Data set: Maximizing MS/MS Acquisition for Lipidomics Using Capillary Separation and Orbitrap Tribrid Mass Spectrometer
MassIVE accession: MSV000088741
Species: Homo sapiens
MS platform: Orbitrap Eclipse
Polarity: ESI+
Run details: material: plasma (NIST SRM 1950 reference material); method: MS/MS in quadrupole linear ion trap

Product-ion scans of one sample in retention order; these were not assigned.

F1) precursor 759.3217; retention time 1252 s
**top, 50-100%** 184.0531
**high, 15-50%** 286.2990 299.0170 476.0400
**mid, 4-15%** 72.9520 94.9640 149.0441 167.0680 185.1160 239.1091 281.0710 300.1290 359.1060 416.1030 476.5530 477.0851 519.8800 520.2520 520.9890 521.4550 553.8621
**low, 0-4%** 83.0581 85.9930 238.2190 355.0751 359.9550 382.3460 414.9230

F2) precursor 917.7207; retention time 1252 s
**top, 50-100%** 455.2841 485.5110
**high, 15-50%** 455.7310
**mid, 4-15%** 80.9720 132.9950 202.1141 216.1770 227.1011 319.2100 390.0020 416.9400 417.2740 421.2161 456.3250 484.9770 500.3380 509.5760 602.7720 613.2141 623.7460 636.3280 641.8930 662.2010 748.9590 760.9061 776.6740 798.4390 820.6110

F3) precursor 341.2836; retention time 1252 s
**top, 50-100%** 72.9641 99.0181
**high, 15-50%** 56.9011 70.9871 91.0130 271.2750 323.3080 324.9510
**mid, 4-15%** 54.9200 80.9700 83.0510 85.1030 95.0591 97.0230 109.1340 111.1291 122.9900 173.0921 174.9440 177.0771 225.0470 285.3100
**low, 0-4%** 137.1281 161.1720 169.1151 188.8621 229.1551 270.3061

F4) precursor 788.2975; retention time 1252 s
**top, 50-100%** 310.2570 311.2390
**high, 15-50%** 95.1031 169.2150 267.2591 268.2050
**mid, 4-15%** 80.9341 83.0141 85.0770 96.0750 97.1310 109.0951 110.0940 170.1880 184.0110 293.3660 315.2770 316.2971
**low, 0-4%** 68.9530 82.0630 98.1230 123.1210 124.0870 142.1130 151.1320 152.1181 249.2681 292.2460

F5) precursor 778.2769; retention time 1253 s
**top, 50-100%** 184.0701
**high, 15-50%** 70.9200 185.1340 441.5250 442.3721
**mid, 4-15%** 69.9670 113.9740 239.2390 240.0890 263.1211 441.1730 471.8870 513.9500 519.5361 719.0020
**low, 0-4%** 72.0470 102.0620 115.1240 142.0011 355.0390 368.4191 402.7800 439.0771 457.2410 518.0000 567.8470 609.3460 681.5760

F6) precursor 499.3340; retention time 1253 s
**top, 50-100%** 443.2380
**high, 15-50%** 387.2321
**mid, 4-15%** 331.1730 443.7411
**low, 0-4%** 481.2961

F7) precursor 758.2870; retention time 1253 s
**top, 50-100%** 184.0381
**high, 15-50%** 476.0110 520.0001
**mid, 4-15%** 69.0340 95.0490 97.1300 239.0450 262.2180 299.1300 359.0360
**low, 0-4%** 80.9670 83.0670 86.0670 111.1421 121.0640 149.0950 167.0280 221.0111 236.2251 237.2451 280.3101 281.1530 355.0600 414.9880 429.2360

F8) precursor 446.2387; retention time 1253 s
**top, 50-100%** 98.9871 360.0310 390.2841
**high, 15-50%** 73.0541 91.0280 139.1461 203.0720 204.1261 333.1761 334.1860 342.0810 355.0400 359.0331 389.2150
**mid, 4-15%** 56.9620 69.0950 71.0780 81.0200 97.1051 123.0851 140.0871 149.1040 150.0160 165.1180 166.9410 185.0610 205.0650 418.5001

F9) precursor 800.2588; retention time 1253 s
**top, 50-100%** 184.0760
**high, 15-50%** 614.1121 615.0920
**mid, 4-15%** 80.9201 184.9830 200.9280 267.1720 328.1890 557.2100 613.6900 618.4810
**low, 0-4%** 83.1140 84.9880 86.0581 104.0000 123.9790 147.0580 167.0250 419.0870 518.1600 557.7521 583.8150 584.6810 585.0900 614.6290 742.4921 783.4580 784.4290

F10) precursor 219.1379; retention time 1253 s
**top, 50-100%** 100.0650
**high, 15-50%** 110.9931 112.0701 155.9730 174.0930
**mid, 4-15%** 54.9411 55.9950 84.0331 89.0610 90.0230 99.0200 100.9670 102.0131 128.8720 130.0210 148.1130 155.0041 162.0691 173.0821 200.1660
**low, 0-4%** 45.9250 56.9241 58.9620 123.0710 124.0111 128.1161 159.8490 203.1990

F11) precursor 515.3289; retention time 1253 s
**top, 50-100%** 403.2170 459.2680
**high, 15-50%** 347.2231
**mid, 4-15%** 458.7661
**low, 0-4%** 291.2141 413.2920 455.4150

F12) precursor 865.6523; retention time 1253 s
**top, 50-100%** 368.3850
**high, 15-50%** 123.1390 216.0560 651.5330
**mid, 4-15%** 184.0970 298.1111 311.2850 368.9540 394.3080 416.1650 450.3470 455.3111 611.5030 652.0171 695.5480
**low, 0-4%** 80.9391 114.9991 133.0421 202.1771 255.2380 369.7821 433.3931 441.0831 514.9440 570.6080 597.4530 721.4080 819.5710

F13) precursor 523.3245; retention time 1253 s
**top, 50-100%** 104.0991 184.0500 463.2940
**high, 15-50%** 185.0300 365.3250 505.4001
**mid, 4-15%** 81.0860 86.0430 95.0770 97.1350 361.2860 381.2891 403.2980 467.3751 487.4351
**low, 0-4%** 87.0960 109.1420 123.1350 227.1861 239.0820 258.9691 265.2931 305.3221 312.2961 340.3800 430.0900 445.2561 505.8690

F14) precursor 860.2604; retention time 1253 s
**top, 50-100%** 282.2950
**high, 15-50%** 81.0600 95.0140 155.0641 239.1900 441.3761 442.3210
**mid, 4-15%** 85.0510 239.9081 256.0741 287.2440 300.1510
**low, 0-4%** 123.0821 183.9280 238.2651 262.2690 264.0590 443.2310 541.5090 690.2680

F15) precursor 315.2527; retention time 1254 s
**top, 50-100%** 121.0561 139.0851 203.1490
**high, 15-50%** 54.9011 57.0221 69.0430 71.0281 81.0210 91.0891 92.0110 97.0140 149.0060 185.1080 225.0661 226.1051
**mid, 4-15%** 55.9151 82.0610 83.0511 93.1251 95.0530 111.1381 131.0310 133.0780 149.9810 159.0860 173.0680 187.0251 226.9860

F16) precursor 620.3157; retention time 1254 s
**top, 50-100%** 61.9491 71.0080 95.0050 328.3791 354.0300
**high, 15-50%** 81.0400 83.0470 85.0310 97.0451 109.0860 123.1340 183.9570 266.2320 267.2750
**mid, 4-15%** 69.0861 102.0591 104.1270 137.1130 249.2921 284.1990 328.0331 328.8270 495.8450 508.1761 508.7031 513.7620 543.5311 602.3380

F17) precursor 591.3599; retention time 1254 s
**top, 50-100%** 535.3550
**high, 15-50%** 373.2161 429.2040 479.2510 485.2350
**mid, 4-15%** 104.0690
**low, 0-4%** 133.0630 317.0390 422.9810 449.3000 485.8360 573.5140

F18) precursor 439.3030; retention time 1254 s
**top, 50-100%** 379.3300 383.1700
**high, 15-50%** 57.0231 172.9180 327.0940 421.3040
**mid, 4-15%** 66.9830 68.9490 81.0380 89.0531 97.0640 102.0700 107.0080 109.0101 123.0620 125.0760 133.0630 151.0871 154.9080 214.7751 239.1570 266.9670 279.2970 307.0470 326.7920 363.2261 381.2001 403.1860

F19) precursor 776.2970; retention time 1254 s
**top, 50-100%** 184.0980
**high, 15-50%** 384.8470 426.8350 468.9750 510.9510 514.8920 542.9091 578.9891 716.0441
**mid, 4-15%** 95.0461 185.0170 237.1841 252.2260 299.0511 355.0981 356.7531 358.9691 399.6780 400.9741 441.7560 472.7631 476.0780 483.8710 515.7670 519.9771 527.0190 591.8181 606.0240

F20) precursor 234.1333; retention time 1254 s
**top, 50-100%** 110.9780 154.9830 173.0930 217.1040
**high, 15-50%** 44.9240 82.9661 89.0780 101.1080
**mid, 4-15%** 54.9590 56.9991 70.9440 95.0741 117.0731 129.0480 130.8620 147.0761 164.1291 177.9601 199.0260 206.0580
**low, 0-4%** 85.0531 102.0731 109.0470 132.1041 135.1241 161.9490 174.1930 178.9790

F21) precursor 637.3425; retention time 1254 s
**top, 50-100%** 581.3540
**high, 15-50%** 525.2750
**mid, 4-15%** 61.9510 94.9881 109.1140 183.9831 328.2921 353.8941 392.9980 513.5281 551.3710 619.3770 620.2210
**low, 0-4%** 71.0400 83.0581 97.1171 123.1481 149.0491 315.2380 315.6631 337.3221 354.2040 393.3841 469.0461 580.8990 591.1500

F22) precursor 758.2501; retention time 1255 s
**top, 50-100%** 184.0650
**high, 15-50%** 299.0670
**mid, 4-15%** 148.9620 167.0090 239.0991 281.1551 355.1250 359.1280 415.0560 476.0530 520.1470
**low, 0-4%** 68.9610 72.9360 81.0500 83.0611 86.0140 90.9591 109.1310 111.1010 221.1131 225.0730 262.1831 280.1670 285.0700 298.6720 429.0710 468.8480 503.0660

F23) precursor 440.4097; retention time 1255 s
**top, 50-100%** 340.2170
**high, 15-50%** 123.1480 283.2761 300.2610 370.7040 380.3651 422.3020
**mid, 4-15%** 56.9720 66.9050 68.9660 81.0120 85.1141 95.0981 111.0790 133.0350 153.0741 173.0280 183.8491 221.2321 328.1181 335.3650 338.1891 357.0050 370.2951 383.3121 384.2430 405.3361 406.9751

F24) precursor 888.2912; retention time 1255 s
**top, 50-100%** 310.3700
**mid, 4-15%** 81.0150 82.9710 85.0840 95.0611 97.0930 109.0111 111.0790 123.0940 183.9521 226.2441 249.2890 267.2581 292.2730
**low, 0-4%** 98.0180 125.1460 136.9100 208.0751 309.9731

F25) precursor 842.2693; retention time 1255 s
**top, 50-100%** 286.3300 642.0980
**high, 15-50%** 184.0980 585.0110
**mid, 4-15%** 570.1620 585.4720 612.0600 615.9930 656.1050 824.3900
**low, 0-4%** 86.0890 137.9161 357.7930 570.5720 627.0930 651.9480 682.3670 754.1110 795.4570

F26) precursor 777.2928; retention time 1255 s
**top, 50-100%** 239.2010
**high, 15-50%** 282.2141
**mid, 4-15%** 184.0550
**low, 0-4%** 109.0750 238.2360 469.8180 511.8741 579.8650 716.8950 742.4400

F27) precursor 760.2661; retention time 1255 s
**top, 50-100%** 239.2590 240.2471
**high, 15-50%** 184.0980 283.3170
**mid, 4-15%** 71.0380 81.0100 86.0240 95.1290 185.1001 282.2440
**low, 0-4%** 97.1311 238.1981 240.7611 262.2870 743.5010

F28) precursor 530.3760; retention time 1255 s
**top, 50-100%** 418.2770 474.2981
**high, 15-50%** 104.0820 184.0681
**mid, 4-15%** 105.0900 185.0500 362.2690 512.4670
**low, 0-4%** 474.9650

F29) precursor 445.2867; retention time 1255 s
**top, 50-100%** 389.2840
**high, 15-50%** 139.1071 203.1040 204.1111 333.2151 358.9460
**mid, 4-15%** 56.9831 68.9820 71.0711 73.0570 81.0650 83.1100 90.9891 97.1161 111.1251 137.1060 149.0450 165.0341 166.9731 177.0930 185.0831 186.1180 193.0941 277.1151 307.2860 340.9771 417.4630
**low, 0-4%** 121.1080

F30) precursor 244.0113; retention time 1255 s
**top, 50-100%** 54.9741
**high, 15-50%** 72.9511 159.9620
**mid, 4-15%** 57.0061 68.9411 81.0170 85.0430 102.9740 109.1140 111.1130 111.9980 113.9770 121.1381 129.8990 141.9140 143.9870 157.9291 169.9580 188.0810 198.1351 214.0300 215.8940 216.2100 226.1330
**low, 0-4%** 96.9141 124.9980 162.0160 191.1581

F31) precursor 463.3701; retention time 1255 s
**top, 50-100%** 359.9550 407.3781
**high, 15-50%** 73.0900 149.0240 177.0700 341.9140 359.0980 430.1771 445.4540
**mid, 4-15%** 56.9040 69.0361 70.9670 81.0370 91.1180 92.1100 95.0960 107.1160 109.0290 111.1060 137.0651 139.0450 150.0110 167.0381 222.9710 342.3201 351.4030 417.5050 427.4131

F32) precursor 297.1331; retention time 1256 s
**top, 50-100%** 57.0070 226.9970
**high, 15-50%** 54.9771 68.9740 71.0251 73.0201 81.0411 83.0100 91.0191 95.1060 97.0461 121.1260 133.1160 135.1770 225.0630 229.0160 283.0811
**mid, 4-15%** 75.0450 85.0170 93.0490 109.0400 111.1280 139.1031 149.0590 226.0930 265.0740 279.1390 280.8860

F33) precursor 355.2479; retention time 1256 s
**top, 50-100%** 73.0421 91.0790 284.9980
**high, 15-50%** 56.9440 268.9441
**mid, 4-15%** 66.9950 70.9370 85.0750 95.0290 97.1130 99.0790 111.1270 113.0180 149.1660 165.0381 249.2160 266.9750 299.0630
**low, 0-4%** 69.0550 75.0330 81.0531 83.0170 109.0481 151.0710 163.0110 175.0640 277.1010 337.1720

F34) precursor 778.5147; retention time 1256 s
**top, 50-100%** 184.0280 239.1891 240.2800 262.1880 441.3120
**high, 15-50%** 282.2101 283.2810 500.6800 518.4890 680.6560
**mid, 4-15%** 70.9270 87.0530 95.1150 124.9771 142.0411 185.1251 250.2641 280.2830 355.0951 357.0331 442.3281 502.5170
**low, 0-4%** 86.0721 135.0981 256.2010 490.1770 743.4120 761.2550

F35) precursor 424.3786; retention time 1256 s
**top, 50-100%** 140.0320 158.0760
**high, 15-50%** 99.0660
**mid, 4-15%** 56.9150 71.0321 89.0280 111.0590 133.0160 141.0570 239.1461 300.1920 342.1160 368.2560
**low, 0-4%** 69.0460 84.9940 102.0940 109.0821 123.1451 135.0410 137.1570 150.9770 168.1810 176.9821 283.3510 321.9800 364.0340 406.1450 407.5010

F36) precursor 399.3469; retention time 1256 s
**top, 50-100%** 57.0220 70.9970 85.0470 105.0681 111.0871 129.0361 249.2300 267.1761 277.1211
**high, 15-50%** 54.9450 71.9840 73.0110 83.0510 87.0900 88.0870 101.0441 108.9761 123.0920 129.9920 147.0780 157.0000 165.0271 193.1380 248.9020 295.0050 314.3020 340.2340 372.9380

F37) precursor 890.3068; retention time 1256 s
**top, 50-100%** 97.0840 184.0181 311.2930 589.8561 590.2620 634.0220
**high, 15-50%** 81.0990 82.9970 85.0130 102.1020 126.1301 182.1931 187.1330 252.2030 294.1200 309.9770 312.3030 590.5950 872.0770 872.4370
**mid, 4-15%** 111.9300 142.1390 343.0490 474.3000 647.9550 816.1790 830.3920 854.0800

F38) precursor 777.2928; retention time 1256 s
**top, 50-100%** 184.0340 239.2390 240.2240 262.1851
**high, 15-50%** 282.2440 283.3040 441.2990 518.5600 680.5520
**mid, 4-15%** 71.0200 81.0060 86.0491 142.0520 250.1961 280.2090 355.0560 357.1671 386.7861 428.9190 470.9480 488.4980 500.5031 512.9380 516.8271 545.0541 581.0130 608.1510 717.9200

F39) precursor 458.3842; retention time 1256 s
**top, 50-100%** 127.1060 181.0730 308.3011
**high, 15-50%** 109.0730 199.1221 203.0020 221.2240 315.1790 402.3030
**mid, 4-15%** 56.9100 69.0721 71.0430 74.0241 83.0070 88.9551 97.0890 121.0251 132.9810 135.0870 152.9881 165.0460 185.1051 207.1430 216.9460 284.7360 304.2931 311.1290 405.4060

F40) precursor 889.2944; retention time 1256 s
**top, 50-100%** 310.2910 311.3181
**mid, 4-15%** 81.0760 82.9840 85.0450 97.0650 109.0780 152.1571 184.1680 197.1830 227.2820 250.2371 268.2401 298.9750 428.9221 552.5801
**low, 0-4%** 130.1320 134.0830 165.0801 209.0091 267.1490 292.1940 293.3521 311.8130 455.4320 544.6590 647.1220 701.3260

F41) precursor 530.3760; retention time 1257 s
**top, 50-100%** 419.2630 475.3410
**high, 15-50%** 104.1230 183.9140 418.2280 513.4100
**mid, 4-15%** 105.1170 118.9660 133.0430 185.1120 186.0741 363.1200 474.3900
**low, 0-4%** 69.0340 80.9921 85.9571 106.1190 111.0570 393.2050 401.1161 457.1700 458.2880 471.5191 485.2180

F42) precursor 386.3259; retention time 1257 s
**top, 50-100%** 67.0011 85.0630 113.0480 225.0110 226.0121
**high, 15-50%** 57.0160 71.0190 73.0410 73.9901 95.0230 131.0890 149.0320 221.0891 222.0441 238.9790 239.8611 240.2000 296.1050 299.9590 368.4030
**mid, 4-15%** 81.0021 97.0950 123.0591 167.0140 227.0490 228.1120 299.0161 314.1550

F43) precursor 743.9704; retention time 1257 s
**top, 50-100%** 489.9850
**high, 15-50%** 266.1960 533.8970 534.3040
**mid, 4-15%** 68.9341 71.0480 74.0091 83.0900 95.0161 111.1021 248.0790 284.2470 454.8810 496.8121 511.8240 525.7410 538.8270 620.9190 700.2891
**low, 0-4%** 81.1040 85.1190 109.0960 238.1830 356.9540 400.8350 412.9790 469.7220 578.9970

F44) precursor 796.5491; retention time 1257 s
**top, 50-100%** 184.0271
**mid, 4-15%** 613.5071 737.4120
**low, 0-4%** 424.1041 613.8540

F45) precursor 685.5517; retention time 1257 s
**top, 50-100%** 570.6470
**mid, 4-15%** 95.0820 154.9951 184.0641 354.9191 356.0420 358.9471 359.9020 430.0271 496.4910
**low, 0-4%** 81.0210 91.0351 109.0700 123.0030 135.0140 149.1450 225.1870 239.1110 341.1091 360.2030 426.3711 429.0650 485.1821 570.2471 571.6260 667.4310

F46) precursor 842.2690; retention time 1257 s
**top, 50-100%** 183.9980 293.2570
**high, 15-50%** 784.3461
**mid, 4-15%** 81.0550 86.0150 104.1170 167.9921 431.2850 453.4241 544.1100 549.0960 556.0120 585.8561 586.8691 594.9371 622.1611 643.2090 644.1570 657.1581 661.4880 671.9990 692.3591 734.5040 739.7350 744.0820 770.4380 809.2400 826.3910

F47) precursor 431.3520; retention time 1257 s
**top, 50-100%** 167.0741 360.9880 413.3281
**high, 15-50%** 57.0070 68.9960 70.9560 73.0011 83.0310 85.0640 91.0480 95.0871 97.1121 119.0101 122.9751 125.1230 133.0511 148.9470 165.0860 193.1411 207.0400 319.1960 375.2930
**mid, 4-15%** 93.0911 109.1461 139.1290 177.1470 358.8531 385.2851

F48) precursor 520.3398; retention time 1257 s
**top, 50-100%** 183.9771
**high, 15-50%** 102.1241 502.4070
**mid, 4-15%** 86.1180 159.1040
**low, 0-4%** 60.0150 85.0190 160.0200 381.2860 383.2570

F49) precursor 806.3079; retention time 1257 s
**top, 50-100%** 184.0621
**high, 15-50%** 310.2010 311.2760 489.9530
**mid, 4-15%** 70.9790 83.0211 84.9730 86.0490 95.0180 97.0930 98.1130 266.2880 267.2861 268.2101 490.2690 534.0960 623.4561 770.4930
**low, 0-4%** 100.0531 146.8461 165.0590 210.1130 499.0050 530.1240 574.0721 623.8090 747.6440 788.4711

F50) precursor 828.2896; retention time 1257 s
**top, 50-100%** 183.9950 670.1050
**high, 15-50%** 556.9161 698.1921 740.1800
**mid, 4-15%** 207.2320 317.2500 425.8470 441.4011 537.1890 555.3351 564.4540 569.9641 584.0820 598.1091 611.9900 626.1310 654.0140 668.1971 684.0090 697.4600 711.9810 712.3060 723.9910 726.2571 750.3101 768.3281 810.2930

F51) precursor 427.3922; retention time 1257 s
**top, 50-100%** 203.1021
**high, 15-50%** 71.0841 139.1600 185.1261
**mid, 4-15%** 57.0601 81.0540 97.1301 121.1210
**low, 0-4%** 95.0831 149.1230 157.1160 165.0941 167.1290
